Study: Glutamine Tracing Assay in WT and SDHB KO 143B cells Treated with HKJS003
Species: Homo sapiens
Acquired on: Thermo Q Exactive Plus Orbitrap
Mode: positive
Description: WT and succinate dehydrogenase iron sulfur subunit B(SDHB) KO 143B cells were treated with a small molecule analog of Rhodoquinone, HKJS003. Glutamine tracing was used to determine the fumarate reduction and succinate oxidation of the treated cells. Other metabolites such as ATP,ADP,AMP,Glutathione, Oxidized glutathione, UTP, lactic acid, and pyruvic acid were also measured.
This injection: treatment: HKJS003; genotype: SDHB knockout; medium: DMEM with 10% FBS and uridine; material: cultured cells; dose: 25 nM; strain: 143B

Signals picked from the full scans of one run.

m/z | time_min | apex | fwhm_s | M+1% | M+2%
274.274 | 2.33 | 2.4e5 | 10 | 19 | -
230.248 | 2.33 | 1.8e5 | 9 | - | -
493.377 | 2.33 | 9.3e4 | 9 | - | -
372.310 | 2.33 | 9.2e4 | 9 | - | -
491.361 | 2.33 | 8.7e4 | 7 | - | -
353.048 | 2.33 | 8.1e4 | 6 | - | -
411.358 | 2.33 | 5.1e4 | 7 | - | -
114.111 | 2.33 | 4.8e4 | 147 | - | -
468.309 | 2.36 | 3.8e5 | 9 | 25 | -
180.102 | 2.36 | 3.6e5 | 9 | - | -
120.081 | 2.36 | 2.3e5 | 12 | - | -
476.307 | 2.36 | 1.6e5 | 12 | - | -
280.263 | 2.36 | 1.5e5 | 12 | - | -
287.081 | 2.36 | 8.8e4 | 7 | - | -
303.174 | 2.36 | 8.8e4 | 6 | - | -
268.263 | 2.36 | 7.9e4 | 13 | - | -
272.107 | 2.36 | 5.6e4 | 10 | - | -
787.666 | 2.36 | 5.2e4 | 17 | - | -
226.180 | 2.38 | 5.4e5 | 9 | 14 | -
244.191 | 2.38 | 3.0e5 | 9 | - | -
298.274 | 2.38 | 2.9e5 | 12 | 18 | -
432.280 | 2.38 | 2.0e5 | 9 | - | -
198.185 | 2.38 | 6.4e4 | 12 | - | -
185.201 | 2.38 | 4.8e4 | 23 | - | -
279.170 | 2.38 | 4.5e4 | 9 | - | -
132.166 | 2.38 | 3.6e4 | 16 | - | -
164.074 | 2.41 | 1.7e5 | 7 | - | -
286.274 | 2.41 | 1.1e5 | 12 | - | -
190.032 | 2.41 | 7.1e4 | 10 | - | -
193.144 | 2.41 | 5.2e4 | 6 | - | -
344.280 | 2.41 | 4.7e4 | 7 | - | -
385.343 | 2.41 | 3.5e4 | 7 | - | -
388.254 | 2.43 | 2.6e5 | 9 | - | -
240.232 | 2.43 | 2.4e5 | 9 | - | -
190.090 | 2.43 | 1.4e5 | 7 | - | -
245.186 | 2.43 | 1.3e5 | 9 | - | -
265.112 | 2.43 | 7.6e4 | 7 | - | -
344.228 | 2.46 | 2.9e5 | 7 | - | -
272.258 | 2.46 | 1.5e5 | 13 | - | -
815.695 | 2.46 | 1.1e5 | 31 | 41 | -
316.285 | 2.46 | 1.1e5 | 10 | - | -
202.217 | 2.46 | 1.1e5 | 7 | - | -
327.201 | 2.46 | 7.7e4 | 6 | - | -
130.154 | 2.46 | 6.0e4 | 38 | - | -
758.222 | 2.46 | 4.6e4 | 148 | - | -
198.113 | 2.46 | 3.9e4 | 15 | - | -
206.154 | 2.46 | 3.6e4 | 47 | - | -
219.113 | 2.48 | 3.2e5 | 10 | - | -
202.086 | 2.48 | 2.5e5 | 9 | - | -
246.243 | 2.48 | 1.3e5 | 10 | - | -
254.248 | 2.48 | 8.7e4 | 10 | - | -
212.165 | 2.48 | 8.6e4 | 7 | - | -
428.276 | 2.48 | 8.3e4 | 100 | - | -
265.130 | 2.48 | 7.7e4 | 9 | - | -
342.239 | 2.48 | 6.4e4 | 7 | - | -
138.091 | 2.48 | 5.5e4 | 41 | - | -
137.071 | 2.48 | 3.4e4 | 48 | - | -
300.202 | 2.50 | 3.2e5 | 6 | - | -
283.175 | 2.50 | 2.6e5 | 6 | - | -
184.061 | 2.50 | 1.7e5 | 6 | - | -
284.197 | 2.50 | 1.4e5 | 10 | - | -
315.264 | 2.50 | 1.2e5 | 6 | - | -
292.108 | 2.50 | 7.9e4 | 12 | - | -
328.223 | 2.50 | 7.8e4 | 6 | - | -
130.164 | 2.50 | 5.9e4 | 54 | - | -
239.139 | 2.53 | 3.8e5 | 13 | 21 | -
528.180 | 2.53 | 3.1e5 | 6 | - | -
302.305 | 2.53 | 2.9e5 | 15 | 22 | -
196.097 | 2.53 | 2.6e5 | 7 | - | -
573.238 | 2.53 | 2.3e5 | 6 | - | -
261.069 | 2.53 | 1.7e5 | 4 | - | -
353.117 | 2.53 | 1.5e5 | 6 | - | -
231.170 | 2.53 | 1.5e5 | 6 | - | -
256.176 | 2.53 | 1.4e5 | 6 | - | -
136.076 | 2.53 | 7.0e4 | 16 | - | -
238.107 | 2.53 | 6.7e4 | 6 | - | -
204.123 | 2.53 | 5.2e4 | 13 | - | -
118.090 | 2.53 | 4.6e4 | 48 | - | -
188.129 | 2.53 | 4.4e4 | 47 | - | -
527.435 | 2.53 | 3.7e4 | 95 | - | -
218.212 | 2.53 | 3.4e4 | 6 | - | -
154.098 | 2.53 | 3.2e4 | 22 | - | -
133.099 | 2.53 | 3.0e4 | 25 | - | -
186.113 | 2.55 | 8.5e4 | 23 | - | -
326.378 | 2.55 | 4.3e4 | 26 | - | -
104.071 | 2.58 | 5.1e5 | 103 | - | -
118.082 | 2.58 | 5.2e4 | 19 | - | -
515.170 | 2.58 | 5.1e4 | 13 | - | -
133.086 | 2.58 | 4.1e4 | 19 | - | -
228.123 | 2.58 | 3.5e4 | 7 | - | -
824.556 | 2.58 | 2.6e4 | 12 | - | -
192.138 | 2.60 | 1.3e5 | 55 | - | -
210.113 | 2.60 | 4.3e4 | 121 | - | -
119.085 | 2.60 | 4.2e4 | 35 | - | -
82.066 | 2.60 | 3.0e4 | 6 | - | -
212.085 | 2.60 | 2.7e4 | 44 | - | -
429.279 | 2.60 | 2.4e4 | 12 | - | -
95.061 | 2.63 | 3.7e5 | 144 | - | -
223.123 | 2.63 | 1.4e5 | 15 | - | -
186.004 | 2.63 | 4.7e4 | 124 | - | -
121.040 | 2.63 | 3.3e4 | 12 | - | -
208.133 | 2.63 | 3.3e4 | 118 | - | -
194.037 | 2.63 | 2.9e4 | 7 | - | -
590.427 | 2.63 | 2.6e4 | 9 | - | -
72.081 | 2.65 | 2.5e5 | 80 | - | -
105.063 | 2.65 | 2.9e4 | 34 | - | -
104.037 | 2.65 | 2.7e4 | 6 | - | -
105.074 | 2.65 | 2.7e4 | 6 | - | -
114.092 | 2.67 | 4.7e5 | 18 | 8 | -
118.091 | 2.67 | 5.1e4 | 63 | - | -
222.112 | 2.67 | 4.1e4 | 20 | - | -
204.069 | 2.67 | 3.6e4 | 31 | - | -
134.071 | 2.67 | 2.9e4 | 19 | - | -
183.149 | 2.67 | 2.5e4 | 37 | - | -
130.164 | 2.70 | 5.9e4 | 79 | - | -
183.092 | 2.70 | 5.7e4 | 15 | - | -
101.116 | 2.70 | 3.5e4 | 15 | - | -
163.112 | 2.70 | 2.8e4 | 26 | - | -
634.453 | 2.70 | 2.5e4 | 10 | - | -
90.092 | 2.72 | 4.4e5 | 245 | - | -
267.145 | 2.72 | 3.7e5 | 23 | 12 | -
194.081 | 2.72 | 1.5e5 | 31 | - | -
132.081 | 2.72 | 5.1e4 | 26 | - | -
133.080 | 2.72 | 3.0e4 | 9 | - | -
149.060 | 2.72 | 2.9e4 | 16 | - | -
211.181 | 2.72 | 2.4e4 | 18 | - | -
246.076 | 2.75 | 5.2e5 | 29 | - | -
163.062 | 2.75 | 4.6e4 | 28 | - | -
136.112 | 2.75 | 3.5e4 | 53 | - | -
236.165 | 2.75 | 3.3e4 | 18 | - | -
164.054 | 2.75 | 3.0e4 | 19 | - | -
235.098 | 2.75 | 2.8e4 | 7 | - | -
186.059 | 2.77 | 6.3e4 | 32 | - | -
130.065 | 2.77 | 3.6e4 | 12 | - | -
558.277 | 2.77 | 3.0e4 | 13 | - | -
532.412 | 2.77 | 2.9e4 | 15 | - | -
144.102 | 2.77 | 2.8e4 | 41 | - | -
178.036 | 2.77 | 2.6e4 | 19 | - | -
142.123 | 2.80 | 6.1e4 | 156 | - | -
145.032 | 2.80 | 4.3e4 | 28 | - | -
74.095 | 2.80 | 4.2e4 | 45 | - | -
85.077 | 2.80 | 4.1e4 | 133 | - | -
210.197 | 2.80 | 4.1e4 | 105 | - | -
759.223 | 2.80 | 3.3e4 | 34 | - | -
115.070 | 2.80 | 3.0e4 | 26 | - | -
332.331 | 2.82 | 1.3e5 | 29 | 30 | -
247.080 | 2.82 | 7.8e4 | 28 | - | -
130.155 | 2.82 | 6.0e4 | 36 | - | -
118.082 | 2.82 | 4.4e4 | 83 | - | -
186.222 | 2.82 | 3.3e4 | 58 | - | -
227.164 | 2.82 | 2.9e4 | 63 | - | -
162.058 | 2.85 | 5.5e5 | 28 | - | -
312.363 | 2.85 | 2.1e5 | 45 | 26 | -
123.081 | 2.85 | 3.2e4 | 34 | - | -
130.166 | 2.85 | 2.8e4 | 18 | - | -
117.066 | 2.85 | 2.7e4 | 36 | - | -
813.620 | 2.85 | 2.6e4 | 10 | - | -
473.305 | 2.85 | 2.3e4 | 12 | - | -
131.118 | 2.87 | 8.3e4 | 42 | - | -
515.413 | 2.87 | 3.9e4 | 115 | - | -
272.295 | 2.87 | 3.7e4 | 20 | - | -
198.113 | 2.87 | 2.7e4 | 7 | - | -
213.149 | 2.87 | 2.4e4 | 15 | - | -
104.037 | 2.87 | 2.4e4 | 15 | - | -
169.076 | 2.89 | 3.3e5 | 15 | 13 | -
214.099 | 2.89 | 3.8e4 | 80 | - | -
108.081 | 2.89 | 3.2e4 | 93 | - | -
153.091 | 2.89 | 2.6e4 | 22 | - | -
222.149 | 2.89 | 2.4e4 | 22 | - | -
130.086 | 2.92 | 1.4e5 | 51 | - | -
298.347 | 2.92 | 6.6e4 | 34 | - | -
178.115 | 2.92 | 5.6e4 | 39 | - | -
283.122 | 2.94 | 1.3e5 | 35 | - | -
89.060 | 2.94 | 5.4e4 | 70 | - | -
502.374 | 2.94 | 2.3e4 | 20 | - | -
151.097 | 2.97 | 2.8e5 | 29 | 9 | -
291.102 | 2.97 | 5.3e4 | 16 | - | -
101.116 | 2.97 | 3.7e4 | 115 | - | -
147.055 | 2.97 | 3.3e4 | 60 | - | -
571.461 | 2.97 | 3.0e4 | 16 | - | -
143.118 | 2.97 | 2.5e4 | 20 | - | -
72.045 | 2.97 | 2.4e4 | 10 | - | -
686.202 | 2.97 | 2.3e4 | 9 | - | -
159.100 | 2.97 | 2.3e4 | 22 | - | -
168.123 | 2.99 | 5.3e4 | 26 | - | -
251.201 | 2.99 | 3.5e4 | 131 | - | -
236.165 | 2.99 | 3.3e4 | 22 | - | -
121.040 | 2.99 | 2.7e4 | 18 | - | -
136.100 | 2.99 | 2.5e4 | 16 | - | -
260.186 | 3.02 | 5.0e4 | 35 | - | -
134.081 | 3.02 | 2.9e4 | 34 | - | -
301.088 | 3.04 | 4.7e5 | 18 | 8 | -
206.139 | 3.04 | 3.2e5 | 18 | 12 | -
171.186 | 3.04 | 6.7e4 | 28 | - | -
161.096 | 3.04 | 2.9e4 | 19 | - | -
166.123 | 3.04 | 2.6e4 | 22 | - | -
339.264 | 3.04 | 2.3e4 | 13 | - | -
299.094 | 3.06 | 3.4e5 | 19 | - | -
161.071 | 3.06 | 1.4e5 | 13 | - | -
302.085 | 3.06 | 1.4e5 | 20 | - | -
